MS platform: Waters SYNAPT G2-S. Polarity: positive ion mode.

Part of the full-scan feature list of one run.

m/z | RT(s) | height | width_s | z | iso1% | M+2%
395.315 | 663 | 2.7e2 | 4 | - | - | -
1028.322 | 663 | 2.6e2 | 3 | - | - | -
332.333 | 663 | 2.6e2 | 4 | - | - | -
228.269 | 663 | 3.7e2 | 6 | - | - | -
343.296 | 664 | 5.2e2 | 4 | - | - | -
329.248 | 664 | 4.6e2 | 3 | - | - | -
149.060 | 664 | 4.5e2 | 2 | - | - | -
622.793 | 665 | 2.6e2 | 5 | - | - | -
504.674 | 665 | 2.4e2 | 3 | - | - | -
133.065 | 665 | 2.2e2 | 6 | - | - | -
300.290 | 665 | 3.2e2 | 2 | - | - | -
369.243 | 665 | 2.7e2 | 3 | - | - | -
321.237 | 665 | 2.3e2 | 1 | - | - | -
105.034 | 666 | 3.3e2 | 1 | - | - | -
161.062 | 666 | 3.0e2 | 3 | - | - | -
517.697 | 666 | 4.7e2 | 2 | - | - | -
327.234 | 666 | 2.5e2 | 8 | - | - | -
978.325 | 666 | 4.5e2 | 3 | 1 | 52 | -
504.686 | 667 | 3.6e2 | 2 | - | - | -
357.147 | 667 | 2.8e2 | 2 | - | - | -
508.004 | 667 | 2.4e2 | 7 | - | - | -
330.317 | 667 | 3.8e2 | 2 | - | - | -
230.248 | 667 | 3.6e2 | 2 | - | - | -
1008.356 | 667 | 3.4e2 | 1 | - | - | -
541.269 | 667 | 2.8e2 | 10 | - | - | -
103.075 | 667 | 3.8e2 | 3 | - | - | -
381.256 | 667 | 4.3e2 | 3 | - | - | -
343.230 | 667 | 3.7e2 | 4 | - | - | -
373.307 | 667 | 3.5e2 | 2 | - | - | -
518.196 | 667 | 2.7e2 | 3 | - | - | -
427.297 | 668 | 3.4e2 | 4 | - | - | -
383.269 | 668 | 3.2e2 | 3 | - | - | -
310.235 | 668 | 2.9e2 | 3 | - | - | -
381.245 | 668 | 2.8e2 | 3 | - | - | -
979.317 | 668 | 3.2e2 | 3 | - | - | -
59.061 | 668 | 2.3e2 | 3 | - | - | -
346.309 | 668 | 5.2e2 | 2 | - | - | -
111.092 | 670 | 4.6e2 | 4 | - | - | -
515.681 | 670 | 5.3e2 | 6 | - | - | -
517.695 | 670 | 5.0e2 | 3 | - | - | -
170.130 | 670 | 3.6e2 | 7 | - | - | -
1031.358 | 670 | 2.9e2 | 4 | - | - | -
330.252 | 670 | 2.4e2 | 1 | - | - | -
766.651 | 670 | 2.4e2 | 3 | - | - | -
490.165 | 671 | 4.9e2 | 6 | - | - | -
140.003 | 671 | 4.8e2 | 2 | - | - | -
175.133 | 671 | 4.1e2 | 6 | - | - | -
266.209 | 671 | 2.9e2 | 3 | - | - | -
301.075 | 671 | 2.8e2 | 5 | - | - | -
288.252 | 671 | 3.7e2 | 7 | - | - | -
133.064 | 671 | 2.6e2 | 5 | - | - | -
261.129 | 671 | 3.7e2 | 1 | - | - | -
359.238 | 671 | 3.2e2 | 2 | - | - | -
502.674 | 671 | 2.8e2 | 3 | - | - | -
332.331 | 671 | 2.5e2 | 6 | - | - | -
161.061 | 671 | 5.4e2 | 1 | - | - | -
341.095 | 672 | 2.6e2 | 2 | - | - | -
395.315 | 672 | 2.5e2 | 4 | - | - | -
606.549 | 672 | 2.3e2 | 3 | - | - | -
1031.358 | 672 | 2.9e2 | 2 | - | - | -
504.681 | 672 | 3.5e2 | 6 | - | - | -
1007.360 | 672 | 4.6e2 | 9 | - | - | -
508.000 | 673 | 3.6e2 | 2 | - | - | -
241.235 | 673 | 3.2e2 | 4 | - | - | -
541.271 | 673 | 2.5e2 | 3 | - | - | -
510.686 | 674 | 3.1e2 | 4 | - | - | -
518.199 | 674 | 3.3e2 | 2 | - | - | -
280.100 | 675 | 4.2e2 | 3 | - | - | -
194.118 | 675 | 4.0e2 | 4 | - | - | -
523.258 | 675 | 2.3e2 | 5 | - | - | -
979.324 | 675 | 2.8e2 | 2 | - | - | -
730.931 | 675 | 2.3e2 | 2 | - | - | -
319.225 | 676 | 4.5e2 | 2 | - | - | -
140.002 | 676 | 4.2e2 | 1 | - | - | -
308.206 | 676 | 3.2e2 | 4 | - | - | -
385.066 | 676 | 2.7e2 | 3 | - | - | -
769.129 | 676 | 2.8e2 | 5 | - | - | -
161.060 | 676 | 4.7e2 | 3 | - | - | -
284.335 | 676 | 4.4e2 | 2 | - | - | -
343.296 | 676 | 2.4e2 | 6 | - | - | -
502.670 | 677 | 3.6e2 | 3 | - | - | -
346.312 | 677 | 3.4e2 | 6 | - | - | -
510.684 | 677 | 2.9e2 | 2 | - | - | -
411.280 | 677 | 2.5e2 | 1 | - | - | -
1030.350 | 677 | 5.4e2 | 4 | - | - | -
355.156 | 677 | 3.8e2 | 4 | - | - | -
622.790 | 677 | 3.1e2 | 4 | - | - | -
1034.381 | 677 | 2.4e2 | 11 | - | - | -
355.152 | 678 | 3.8e2 | 8 | - | - | -
359.243 | 678 | 2.9e2 | 3 | - | - | -
979.329 | 678 | 2.5e2 | 2 | - | - | -
369.247 | 678 | 3.6e2 | 3 | - | - | -
332.330 | 678 | 2.6e2 | 3 | - | - | -
769.125 | 678 | 2.5e2 | 2 | - | - | -
366.284 | 678 | 3.3e2 | 1 | - | - | -
308.210 | 678 | 3.2e2 | 2 | - | - | -
301.076 | 678 | 2.6e2 | 3 | - | - | -
288.254 | 679 | 4.1e2 | 3 | - | - | -
355.286 | 679 | 2.4e2 | 2 | - | - | -
1007.345 | 679 | 3.1e2 | 4 | - | - | -
